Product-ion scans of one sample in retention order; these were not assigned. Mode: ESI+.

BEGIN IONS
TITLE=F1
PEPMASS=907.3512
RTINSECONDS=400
907.3510 100
651.4094 53
652.4099 22
407.2401 20
488.2929 11
515.0929 5
653.4123 5
905.5319 4
123.0394 4
595.3062 4
137.0570 4
448.1951 3
325.1609 3
905.5797 3
904.5392 3
408.2433 3
283.1135 3
255.1205 3
181.0826 2
649.3961 2
704.3873 2
251.1235 2
271.1147 2
195.0962 2
903.5764 2
905.4410 2
390.2209 2
179.0640 2
347.2057 2
197.0808 2
485.2348 2
223.0946 2
403.1954 2
179.1067 2
650.3945 2
295.1465 2
END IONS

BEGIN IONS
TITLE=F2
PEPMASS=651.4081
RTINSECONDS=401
651.4078 100
649.3920 35
595.3434 7
593.3280 4
279.1551 3
596.3491 3
521.2700 2
594.3321 1
537.2667 1
519.2542 1
280.1621 1
END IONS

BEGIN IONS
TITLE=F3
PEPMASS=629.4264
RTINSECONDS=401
277.1427 100
203.0699 72
305.1372 42
221.0784 39
181.0831 37
627.3836 34
278.1457 33
123.0412 32
175.0751 31
263.1275 29
161.0585 28
236.1641 28
379.2106 27
179.0338 26
351.2158 25
195.0971 25
249.0737 24
137.0545 24
293.0653 23
267.1216 23
209.0754 22
253.1046 21
193.0828 20
323.1474 20
249.1461 20
197.0765 20
255.1185 19
329.1563 19
247.0591 18
341.1591 18
121.0627 16
125.0207 15
253.1379 14
237.1105 14
231.0656 14
295.1494 14
END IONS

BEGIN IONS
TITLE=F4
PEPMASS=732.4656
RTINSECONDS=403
732.4657 100
730.4493 22
504.2740 8
676.4041 5
505.2784 4
223.0930 3
491.3347 3
181.0832 3
209.0793 2
137.0567 2
237.1099 2
255.1234 2
123.0407 2
674.3889 2
195.0967 2
677.4117 2
211.0932 2
342.1353 2
341.1581 2
729.5128 2
193.0808 2
387.2055 2
385.1830 2
279.1185 1
295.1494 1
179.1029 1
197.0775 1
179.0660 1
341.1031 1
269.1331 1
427.1913 1
329.1549 1
381.1836 1
399.1924 1
283.1157 1
369.1825 1
END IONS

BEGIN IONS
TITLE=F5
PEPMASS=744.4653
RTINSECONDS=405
744.4654 100
688.4036 5
690.4178 5
689.4074 2
691.4203 2
306.2780 1
616.3416 1
123.0388 1
307.2802 1
255.1200 1
END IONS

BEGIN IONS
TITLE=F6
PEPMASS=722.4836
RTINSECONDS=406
344.1493 100
298.1448 96
316.1548 65
390.1553 60
370.2001 59
296.1284 53
663.4065 49
362.1599 48
400.2084 47
398.1950 46
388.1383 43
342.1317 39
270.1474 35
300.1583 35
326.1372 34
123.0399 33
346.1643 26
314.1393 26
472.2702 26
137.0553 25
399.2028 23
372.1428 22
317.1502 21
251.1224 21
664.4150 20
372.2187 20
329.1557 20
360.1442 19
408.1603 19
371.2043 18
416.2070 18
181.0832 18
377.3200 17
342.2025 17
391.1564 17
351.1758 17
END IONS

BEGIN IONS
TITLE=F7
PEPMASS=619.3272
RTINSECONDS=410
341.1021 100
342.1049 21
619.3284 20
313.1068 16
343.1144 10
326.0776 4
340.1185 4
353.1373 4
601.3174 3
314.1101 2
344.1189 2
339.1241 1
602.3191 1
408.1802 1
END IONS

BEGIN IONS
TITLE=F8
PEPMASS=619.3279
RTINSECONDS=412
341.1019 100
619.3297 21
342.1052 19
313.1066 19
340.1178 17
343.1147 10
408.1814 5
353.1371 4
326.0794 4
314.1096 4
601.3199 3
617.4703 2
312.1223 2
409.1872 2
325.0959 2
123.0403 2
339.1248 2
313.1623 1
344.1195 1
329.1596 1
223.0922 1
209.0763 1
617.4059 1
449.2285 1
181.0815 1
602.3219 1
137.0563 1
327.0833 1
617.3159 1
354.1402 1
193.0824 1
616.4688 1
END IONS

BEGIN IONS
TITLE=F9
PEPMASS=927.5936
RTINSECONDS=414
927.5941 100
407.2397 16
616.3826 14
617.3880 6
219.1220 5
279.1563 5
663.4103 4
408.2429 4
151.0716 3
266.1488 3
347.2075 3
360.2137 2
618.3920 2
488.2999 1
664.4171 1
91.0385 1
925.6169 1
501.2255 1
706.4299 1
311.1470 1
535.3156 1
211.0945 1
291.1410 1
181.0818 1
138.0629 1
220.1250 1
123.0400 1
267.1559 1
665.4208 1
502.2310 1
176.0674 1
197.0782 1
348.2067 1
237.1093 1
163.0603 1
705.4354 1
END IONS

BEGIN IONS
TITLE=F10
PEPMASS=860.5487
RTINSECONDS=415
860.5488 100
858.5331 8
804.4844 3
805.4894 1
END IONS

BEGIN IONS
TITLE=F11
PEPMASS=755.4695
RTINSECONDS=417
755.4697 100
699.4076 3
753.4518 2
123.0404 1
700.4092 1
137.0564 1
237.1070 1
255.1214 1
209.0792 1
403.2053 1
381.1892 1
181.0830 1
193.0821 1
343.1151 1
357.1327 1
369.1876 1
END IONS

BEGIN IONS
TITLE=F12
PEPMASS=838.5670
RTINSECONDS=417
402.1535 100
384.1428 52
458.2159 47
448.1595 47
356.1473 41
420.1653 34
514.2781 33
338.1369 31
403.1555 24
504.2213 21
374.1594 20
430.1493 20
440.2045 17
459.2198 14
515.2814 13
449.1619 12
385.1453 12
412.2129 11
310.1432 11
340.1531 10
328.1526 10
588.3522 10
476.2280 10
505.2242 9
357.1482 9
532.2881 9
430.2210 8
634.3563 8
578.2957 7
486.2843 7
358.1638 7
339.1408 6
441.2092 6
456.1998 6
366.1334 5
386.1542 5
END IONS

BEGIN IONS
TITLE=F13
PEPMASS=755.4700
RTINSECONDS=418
755.4703 100
753.4560 8
319.0802 6
301.0698 5
699.4025 4
321.0976 4
377.1607 4
365.0840 4
257.0808 4
357.1352 3
123.0389 3
375.1443 3
393.1558 3
331.1499 2
255.0632 2
431.2033 2
329.1432 2
421.1464 2
433.2184 2
337.0913 2
181.0813 2
303.0874 2
195.0967 2
505.2806 2
347.0725 2
197.0744 2
359.1481 2
333.1356 2
389.1969 2
223.0926 2
339.1113 2
397.1799 2
700.4114 2
267.1224 2
137.0549 2
211.0924 2
END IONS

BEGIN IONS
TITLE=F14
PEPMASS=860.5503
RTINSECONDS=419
860.5499 100
858.5356 61
804.4880 3
802.4736 2
803.4796 1
805.4926 1
END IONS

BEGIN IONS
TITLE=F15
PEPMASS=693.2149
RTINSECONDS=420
693.2151 100
691.1998 13
690.2014 2
663.2046 1
123.0413 1
625.1530 1
END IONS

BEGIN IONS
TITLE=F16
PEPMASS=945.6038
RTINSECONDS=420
945.6038 100
942.6062 4
943.6206 3
941.6102 2
407.2404 2
889.5337 2
123.0418 2
408.2447 1
267.1228 1
209.0753 1
181.0825 1
237.1085 1
211.0932 1
385.1806 1
195.1000 1
279.1551 1
151.0718 1
255.1158 1
890.5655 1
197.0744 1
295.1491 1
663.3987 1
555.2850 1
635.4164 1
890.5391 1
223.0930 1
353.1532 1
387.2025 1
279.1222 1
251.1261 1
239.0855 1
616.3798 1
311.1461 1
427.2300 1
253.1322 1
265.1024 1
END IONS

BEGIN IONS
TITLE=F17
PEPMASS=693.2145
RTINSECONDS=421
693.2148 100
691.2008 10
690.2026 2
END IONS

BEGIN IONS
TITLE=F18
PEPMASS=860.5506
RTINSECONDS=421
860.5504 100
858.5338 12
804.4886 3
123.0417 2
181.0817 1
407.2341 1
137.0562 1
279.1562 1
197.0768 1
266.1479 1
223.0925 1
397.1829 1
805.4951 1
209.0777 1
237.1082 1
311.1466 1
408.2434 1
279.1237 1
858.4327 1
399.1974 1
459.2343 1
802.4870 1
483.2554 1
309.1649 1
730.4237 1
235.1331 1
441.2055 1
325.1594 1
195.0989 1
283.1124 1
251.1247 1
353.1610 1
193.0797 1
779.4841 1
341.1549 1
443.1921 1
END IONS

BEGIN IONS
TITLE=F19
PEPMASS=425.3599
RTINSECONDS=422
425.3599 100
237.1106 45
295.1517 26
179.0676 22
123.0403 21
181.0824 20
389.0786 20
209.0775 18
195.0988 18
223.0949 15
380.3900 14
255.1192 13
235.1302 12
137.0559 12
165.0885 12
423.2318 11
363.0801 11
121.0613 11
179.1019 10
365.1935 9
253.1051 9
193.0820 8
251.1235 8
293.1340 8
291.1589 8
163.0710 8
97.0636 8
205.0815 7
335.1795 7
367.2084 7
183.0605 7
177.0882 7
361.0859 7
193.1188 7
235.0941 7
388.0845 7
END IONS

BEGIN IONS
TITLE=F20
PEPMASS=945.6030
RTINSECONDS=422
945.6028 100
123.0411 4
407.2366 4
779.4895 3
223.0918 3
209.0781 3
942.6287 3
255.1250 3
197.0759 3
137.0561 3
309.1663 2
943.5948 2
325.1600 2
563.2597 2
211.0959 2
473.2381 2
195.0982 2
122.0936 2
517.2628 2
780.4896 2
425.2167 2
353.1955 2
515.2703 2
499.2539 2
196.0693 2
433.1307 2
541.2624 2
381.1845 2
453.2076 2
455.2253 2
369.1798 2
527.2158 2
943.6709 2
309.1371 2
511.2394 2
283.1200 2
END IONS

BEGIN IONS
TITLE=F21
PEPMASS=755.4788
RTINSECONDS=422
755.4724 100
257.0805 28
405.2254 18
331.1533 13
433.2217 11
229.0856 8
507.2951 7
359.1498 7
479.3008 7
303.1578 6
377.1591 5
349.1647 4
258.0830 4
275.0907 4
753.4552 4
303.0855 3
699.4028 3
377.2336 3
321.0949 3
123.0407 2
434.2263 2
406.2350 2
332.1553 2
209.0749 2
319.0827 2
360.1516 2
397.1831 2
700.4050 2
137.0569 2
304.1609 2
311.1490 2
375.1440 2
293.1037 2
195.0986 2
253.1071 2
357.1378 2
END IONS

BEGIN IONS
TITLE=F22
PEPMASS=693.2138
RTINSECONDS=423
693.2132 100
691.1981 9
690.1992 2
691.4362 1
663.1981 1
123.0420 1
END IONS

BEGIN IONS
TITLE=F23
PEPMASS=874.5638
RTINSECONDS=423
874.5632 100
872.5490 88
816.4856 3
818.5005 2
817.4931 1
END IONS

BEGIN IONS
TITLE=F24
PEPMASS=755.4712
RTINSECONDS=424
755.4700 100
257.0804 6
405.2266 4
699.4085 3
331.1548 3
753.4541 2
433.2233 2
700.4128 2
479.2986 2
507.2959 1
229.0843 1
359.1476 1
123.0417 1
303.1592 1
332.1587 1
258.0866 1
275.0872 1
197.0779 1
209.0764 1
255.1205 1
137.0559 1
406.2342 1
181.0803 1
321.0936 1
377.1570 1
267.1181 1
625.3367 1
387.2180 1
237.1083 1
303.0867 1
195.0975 1
349.1601 1
399.1986 1
434.2260 1
293.1325 1
281.1314 1
END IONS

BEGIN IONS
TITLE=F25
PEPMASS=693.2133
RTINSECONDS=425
693.2134 100
691.1995 12
690.1948 1
209.0761 1
255.1208 1
663.1987 1
123.0400 1
625.1486 1
197.0788 1
691.4390 1
END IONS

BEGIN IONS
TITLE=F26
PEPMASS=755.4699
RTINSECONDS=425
755.4697 100
699.4056 4
753.4560 2
700.4105 1
123.0398 1
137.0554 1
257.0802 1
209.0789 1
181.0814 1
405.2259 1
397.1803 1
END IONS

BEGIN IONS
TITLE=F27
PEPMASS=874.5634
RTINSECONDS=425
872.5490 100
874.5629 92
791.4909 5
816.4805 3
792.4961 3
818.5029 3
123.0411 2
181.0811 2
817.4917 2
872.4304 2
137.0548 2
197.0751 1
223.0898 1
397.1830 1
407.2391 1
255.1181 1
499.2531 1
END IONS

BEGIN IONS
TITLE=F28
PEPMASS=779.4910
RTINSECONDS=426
779.4902 100
777.4737 34
776.5209 8
123.0413 5
723.4319 4
195.0998 3
193.0815 3
197.0752 3
235.1269 3
415.1816 3
351.1790 3
407.2361 3
721.4205 3
255.1200 3
271.1130 2
385.1784 2
409.2206 2
137.0529 2
353.1550 2
435.2003 2
181.0803 2
209.0764 2
237.1103 2
649.3507 2
775.5363 2
407.1981 2
365.2001 2
777.3605 2
381.1342 2
357.1346 2
383.1853 2
253.1351 2
293.1370 2
337.1290 2
221.1143 2
459.2204 2
END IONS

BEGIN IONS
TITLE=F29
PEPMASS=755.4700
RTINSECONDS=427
755.4697 100
699.4040 4
753.4543 4
209.0768 2
137.0551 2
123.0396 1
700.4126 1
255.1172 1
181.0817 1
237.1076 1
381.1890 1
267.1208 1
197.0760 1
311.1463 1
295.1529 1
753.3878 1
251.1233 1
223.0934 1
193.0819 1
253.1068 1
399.1988 1
351.1791 1
369.1928 1
353.1942 1
383.2059 1
163.0715 1
179.0657 1
269.1355 1
277.1333 1
367.2048 1
385.1880 1
221.1191 1
329.1579 1
195.0993 1
353.1555 1
237.1501 1
END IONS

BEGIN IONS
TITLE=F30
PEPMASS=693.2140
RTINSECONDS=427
693.2141 100
691.1991 18
690.2000 4
315.0880 1
663.2036 1
197.0762 1
209.0766 1
123.0414 1
295.1490 1
181.0817 1
255.1184 1
625.1479 1
223.0942 1
305.1017 1
389.1612 1
333.0971 1
237.1069 1
329.1541 1
309.1255 1
137.0553 1
691.4752 1
193.0808 1
253.1053 1
353.1521 1
277.1444 1
343.1586 1
181.0473 1
330.1639 1
399.2011 1
287.0908 1
283.1140 1
251.1195 1
339.1376 1
END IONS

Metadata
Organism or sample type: Talaromyces pinophilus
Instrument: impact HD
Preparation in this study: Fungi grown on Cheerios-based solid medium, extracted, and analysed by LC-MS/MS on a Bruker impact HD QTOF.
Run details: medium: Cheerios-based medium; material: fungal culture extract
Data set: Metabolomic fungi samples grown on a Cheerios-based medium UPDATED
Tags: Metabolomic, fungi, Microbes, Cheerios
